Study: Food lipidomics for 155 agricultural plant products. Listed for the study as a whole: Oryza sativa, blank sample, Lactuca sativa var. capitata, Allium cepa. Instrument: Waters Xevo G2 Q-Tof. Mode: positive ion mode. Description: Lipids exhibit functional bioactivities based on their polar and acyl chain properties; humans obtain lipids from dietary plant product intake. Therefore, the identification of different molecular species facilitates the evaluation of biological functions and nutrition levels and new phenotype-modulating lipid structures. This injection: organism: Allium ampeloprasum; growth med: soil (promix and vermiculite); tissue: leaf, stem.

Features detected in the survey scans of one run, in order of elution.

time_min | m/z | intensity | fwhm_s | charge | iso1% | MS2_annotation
0.23 | 381.079 | 3.6e3 | 3 | - | - |
0.24 | 203.055 | 2.0e3 | 3 | - | - |
0.24 | 219.030 | 2.4e3 | 2 | - | - |
0.25 | 781.408 | 1.6e3 | 2 | - | - |
0.25 | 534.999 | 4.5e3 | 2 | - | - |
0.26 | 118.089 | 3.0e3 | 4 | - | - |
0.26 | 121.067 | 2.2e3 | 6 | 1 | 10 |
0.26 | 138.059 | 1.5e3 | 4 | - | - |
0.27 | 541.006 | 8.5e3 | 4 | 1 | 24 |
0.27 | 248.949 | 2.2e3 | 3 | - | - |
0.27 | 156.045 | 2.0e3 | 3 | - | - |
0.27 | 348.985 | 1.6e3 | 3 | - | - |
0.28 | 537.014 | 8.5e3 | 6 | 1 | 18 |
0.28 | 538.998 | 6.7e3 | 3 | 1 | 28 |
0.28 | 394.989 | 3.8e3 | 6 | - | - |
0.28 | 288.980 | 3.1e3 | 3 | - | - |
0.28 | 233.009 | 2.4e3 | 3 | - | - |
0.28 | 306.987 | 2.3e3 | 4 | - | - |
0.28 | 351.017 | 2.2e3 | 3 | - | - |
0.28 | 572.982 | 2.1e3 | 4 | - | - |
0.29 | 374.998 | 1.3e4 | 5 | 1 | 17 |
0.29 | 259.024 | 7.6e3 | 4 | - | - |
0.29 | 210.994 | 3.1e3 | 6 | - | - |
0.29 | 411.026 | 2.8e3 | 6 | - | - |
0.29 | 264.983 | 2.2e3 | 6 | - | - |
0.29 | 209.155 | 1.6e3 | 8 | 1 | 13 |
0.29 | 243.049 | 1.6e3 | 5 | - | - |
0.30 | 499.058 | 4.6e3 | 7 | 1 | 28 |
0.30 | 313.061 | 3.7e3 | 5 | 1 | 15 |
0.30 | 337.042 | 2.7e3 | 8 | - | - |
0.30 | 133.017 | 2.5e3 | 5 | - | - |
0.30 | 502.040 | 2.2e3 | 8 | - | - |
0.30 | 497.041 | 2.1e3 | 6 | - | - |
0.30 | 115.078 | 1.7e3 | 8 | - | - |
0.30 | 177.044 | 1.5e3 | 6 | - | - |
0.32 | 113.044 | 1.8e4 | 8 | 1 | 8 |
0.32 | 131.055 | 1.8e4 | 8 | 1 | 7 |
0.32 | 503.052 | 1.7e4 | 7 | 1 | 24 |
0.32 | 501.040 | 9.2e3 | 6 | 1 | 23 |
0.32 | 373.010 | 6.7e3 | 6 | - | - |
0.32 | 357.031 | 6.6e3 | 6 | 1 | 18 |
0.32 | 203.058 | 4.9e3 | 7 | 1 | 8 |
0.32 | 267.020 | 3.7e3 | 7 | - | - |
0.32 | 251.024 | 3.5e3 | 7 | - | - |
0.32 | 413.039 | 3.4e3 | 5 | - | - |
0.32 | 341.039 | 2.7e3 | 9 | - | - |
0.32 | 429.031 | 2.2e3 | 7 | - | - |
0.32 | 507.049 | 1.9e3 | 7 | - | - |
0.32 | 354.997 | 1.8e3 | 8 | - | - |
0.32 | 284.004 | 1.6e3 | 6 | - | - |
0.35 | 535.028 | 5.6e3 | 5 | - | - |
0.35 | 290.997 | 1.7e3 | 8 | - | - |
0.35 | 284.001 | 1.7e3 | 8 | - | - |
0.35 | 519.039 | 1.7e3 | 8 | - | - |
0.37 | 145.016 | 8.9e3 | 10 | - | - |
0.37 | 205.073 | 4.6e3 | 9 | - | - |
0.37 | 122.995 | 2.3e3 | 9 | - | - |
0.37 | 192.983 | 1.8e3 | 7 | - | - |
0.37 | 101.044 | 1.6e3 | 10 | - | - |
0.39 | 323.027 | 7.2e3 | 7 | - | - |
0.39 | 395.033 | 3.0e3 | 10 | 1 | 26 |
0.40 | 285.011 | 1.7e4 | 8 | - | - |
0.40 | 397.045 | 1.1e4 | 8 | 1 | 19 |
0.40 | 163.027 | 4.8e3 | 10 | 1 | 7 |
0.40 | 194.999 | 4.0e3 | 10 | 1 | 15 |
0.41 | 194.998 | 5.2e3 | 12 | 1 | 12 |
0.41 | 287.009 | 3.8e3 | 7 | - | - |
0.41 | 174.972 | 2.3e3 | 6 | - | - |
0.41 | 275.023 | 2.0e3 | 8 | - | - |
0.43 | 235.030 | 1.1e4 | 11 | 1 | 14 |
0.43 | 129.039 | 8.9e3 | 13 | 1 | 14 |
0.43 | 161.011 | 3.3e3 | 16 | - | - |
0.45 | 325.042 | 1.8e4 | 9 | 1 | 18 |
0.47 | 316.982 | 4.4e3 | 12 | 1 | 16 |
0.47 | 176.988 | 2.0e3 | 13 | 1 | 13 |
0.47 | 199.134 | 1.7e3 | 8 | - | - |
0.48 | 327.038 | 3.1e3 | 8 | - | - |
0.48 | 181.125 | 2.1e3 | 7 | - | - |
0.55 | 193.124 | 2.0e4 | 8 | 1 | 15 |
0.57 | 249.206 | 1.6e3 | 7 | - | - |
0.60 | 357.014 | 2.2e3 | 10 | - | - |
0.63 | 269.202 | 1.8e4 | 8 | 1 | 24 |
0.64 | 225.196 | 1.5e3 | 9 | - | - |
0.75 | 149.046 | 1.6e3 | 5 | - | - |
0.76 | 227.065 | 1.7e3 | 8 | - | - |
0.78 | 268.192 | 5.5e3 | 6 | - | - |
0.79 | 267.186 | 1.3e4 | 6 | - | - |
0.84 | 464.925 | 1.7e3 | 8 | - | - |
0.84 | 466.926 | 2.1e3 | 10 | - | - |
0.88 | 293.211 | 2.6e3 | 8 | - | - |
0.94 | 453.321 | 2.1e3 | 2 | - | - |
0.95 | 227.165 | 2.6e3 | 7 | - | - |
0.96 | 452.320 | 6.5e3 | 8 | - | - |
0.97 | 453.325 | 2.0e3 | 3 | - | - |
1.00 | 453.319 | 1.6e3 | 3 | - | - |
1.02 | 316.285 | 2.5e3 | 8 | - | - |
1.18 | 374.912 | 1.7e3 | 4 | - | - |
1.18 | 376.913 | 1.7e3 | 5 | - | - |
1.23 | 314.270 | 1.8e3 | 6 | - | - |
1.26 | 309.119 | 3.6e3 | 6 | - | - |
1.28 | 316.285 | 3.9e3 | 7 | - | - |
1.28 | 279.160 | 2.0e3 | 4 | - | - |
1.29 | 149.025 | 4.7e3 | 6 | - | - |
1.29 | 518.323 | 3.8e3 | 7 | 1 | 27 |
1.31 | 1050.543 | 1.6e3 | 6 | - | - |
1.48 | 318.300 | 8.2e3 | 5 | 1 | 25 |
1.48 | 409.272 | 3.2e3 | 6 | 1 | 35 |
1.50 | 316.284 | 3.2e3 | 7 | - | - |
1.50 | 353.267 | 1.7e3 | 5 | - | - |
1.59 | 520.338 | 2.2e4 | 6 | 1 | 30 | LPC 18:2, C26H50NO7P [M+H]+
1.61 | 478.291 | 8.1e3 | 5 | 1 | 23 |
1.63 | 403.232 | 2.0e3 | 6 | - | - |
1.72 | 521.338 | 2.0e3 | 2 | - | - |
1.74 | 618.427 | 1.6e3 | 8 | - | - |
1.78 | 504.322 | 1.4e4 | 4 | 1 | 32 |
1.78 | 487.297 | 8.0e3 | 4 | 1 | 31 |
1.78 | 545.350 | 3.0e3 | 4 | - | - |
1.80 | 747.427 | 2.2e3 | 5 | - | - |
1.82 | 228.232 | 3.1e3 | 5 | 1 | 16 |
1.82 | 601.424 | 1.8e3 | 10 | - | - |
1.83 | 742.467 | 3.9e3 | 3 | - | - |
1.85 | 741.458 | 2.9e3 | 5 | - | - |
1.85 | 745.411 | 2.6e3 | 5 | - | - |
1.87 | 740.456 | 7.2e3 | 5 | - | - |
1.87 | 1012.805 | 4.0e3 | 3 | 2 | 80 |
1.87 | 1350.749 | 1.8e3 | 3 | - | - |
1.87 | 1350.068 | 1.5e3 | 4 | 1 | 75 |
1.87 | 1013.555 | 2.1e3 | 4 | - | - |
1.88 | 1013.054 | 4.2e3 | 4 | 1 | 19 |
1.88 | 1350.409 | 1.8e3 | 6 | - | - |
1.89 | 496.338 | 8.1e3 | 5 | 1 | 32 |
1.90 | 344.315 | 1.9e3 | 4 | 1 | 22 |
1.90 | 522.354 | 2.5e3 | 6 | - | - |
1.94 | 360.361 | 1.9e3 | 3 | 1 | 29 |
1.95 | 393.280 | 3.1e3 | 3 | 1 | 22 |
1.97 | 375.267 | 3.2e3 | 3 | 1 | 34 |
1.98 | 274.159 | 1.8e3 | 3 | - | - |
2.02 | 619.435 | 6.5e3 | 4 | 1 | 43 |
2.02 | 601.427 | 2.7e3 | 14 | - | - |
2.02 | 691.405 | 1.7e3 | 4 | - | - |
2.03 | 618.428 | 5.6e3 | 4 | - | - |
2.05 | 686.446 | 4.1e3 | 5 | 1 | 45 |
2.05 | 674.438 | 2.8e3 | 3 | 1 | 41 |
2.05 | 888.531 | 1.7e3 | 4 | 1 | 35 |
2.06 | 754.477 | 3.8e3 | 3 | 1 | 41 |
2.08 | 259.206 | 2.3e3 | 3 | - | - |
2.09 | 788.517 | 1.9e3 | 5 | 1 | 42 |
2.13 | 609.453 | 1.7e3 | 4 | - | - |
2.15 | 618.429 | 2.5e3 | 4 | - | - |
2.15 | 566.381 | 1.8e5 | 4 | 1 | 32 |
2.15 | 588.365 | 1.6e3 | 4 | - | - |
2.17 | 383.317 | 1.9e3 | 4 | - | - |
2.18 | 712.463 | 3.2e3 | 4 | 1 | 37 |
2.23 | 599.410 | 4.1e3 | 7 | 1 | 54 |
2.27 | 315.252 | 4.7e4 | 4 | 1 | 21 |
2.27 | 1143.001 | 4.9e3 | 4 | - | - |
2.27 | 241.180 | 4.1e3 | 4 | 1 | 16 |
2.27 | 301.237 | 3.7e3 | 5 | - | - |
2.27 | 259.191 | 3.2e3 | 3 | - | - |
2.29 | 814.524 | 3.9e3 | 5 | - | - |
2.29 | 1143.332 | 3.4e3 | 4 | - | - |
2.29 | 1142.324 | 2.0e3 | 4 | - | - |
2.29 | 1143.669 | 1.9e3 | 4 | - | - |
2.32 | 800.508 | 4.6e3 | 5 | - | - |
2.32 | 772.481 | 4.1e3 | 6 | - | - |
2.33 | 726.478 | 2.0e4 | 4 | 1 | 44 |
2.33 | 731.433 | 7.9e3 | 5 | 1 | 47 |
2.33 | 529.388 | 4.7e3 | 4 | - | - |
2.34 | 702.471 | 5.6e3 | 8 | 1 | 39 |
2.36 | 256.263 | 1.8e4 | 4 | 1 | 15 |
2.37 | 738.483 | 2.4e3 | 6 | 1 | 53 |
2.37 | 721.457 | 2.1e3 | 6 | - | - |
2.37 | 743.435 | 2.1e3 | 6 | 1 | 31 |
2.37 | 559.400 | 1.7e3 | 5 | - | - |
2.38 | 660.420 | 3.0e3 | 6 | 1 | 35 |
2.38 | 826.527 | 2.4e3 | 5 | 1 | 70 |
2.39 | 388.393 | 3.8e3 | 4 | 1 | 36 |
2.40 | 784.478 | 3.0e3 | 3 | - | - |
2.41 | 680.487 | 1.8e3 | 7 | - | - |
2.41 | 772.520 | 1.7e3 | 4 | 1 | 38 |
2.46 | 1137.001 | 1.3e4 | 4 | 3 | 198 |
2.46 | 790.523 | 3.5e3 | 6 | - | - |
2.46 | 638.439 | 2.6e3 | 5 | - | - |
2.51 | 748.477 | 8.7e3 | 4 | 1 | 38 |
2.52 | 678.470 | 6.5e3 | 7 | 1 | 41 |
2.52 | 654.433 | 2.3e3 | 4 | - | - |
2.54 | 601.423 | 1.2e5 | 9 | 1 | 41 |
2.54 | 600.417 | 6.1e4 | 11 | - | - |
2.54 | 583.414 | 3.6e4 | 9 | 1 | 44 |
2.54 | 565.404 | 1.2e4 | 9 | 1 | 51 |
2.54 | 181.123 | 4.1e3 | 9 | - | - |
2.56 | 599.408 | 6.2e3 | 8 | - | - |
2.58 | 636.424 | 8.5e3 | 5 | 1 | 29 |
2.58 | 617.421 | 2.4e3 | 13 | - | - |
2.59 | 828.539 | 1.5e4 | 6 | 1 | 62 |
2.59 | 824.551 | 8.2e3 | 7 | 1 | 55 |
2.61 | 786.491 | 2.1e4 | 4 | 1 | 56 |
2.61 | 822.520 | 1.5e3 | 9 | - | - |
2.63 | 282.222 | 2.0e4 | 4 | - | - |
2.68 | 601.423 | 3.2e5 | 5 | 1 | 42 | C40H57O4+
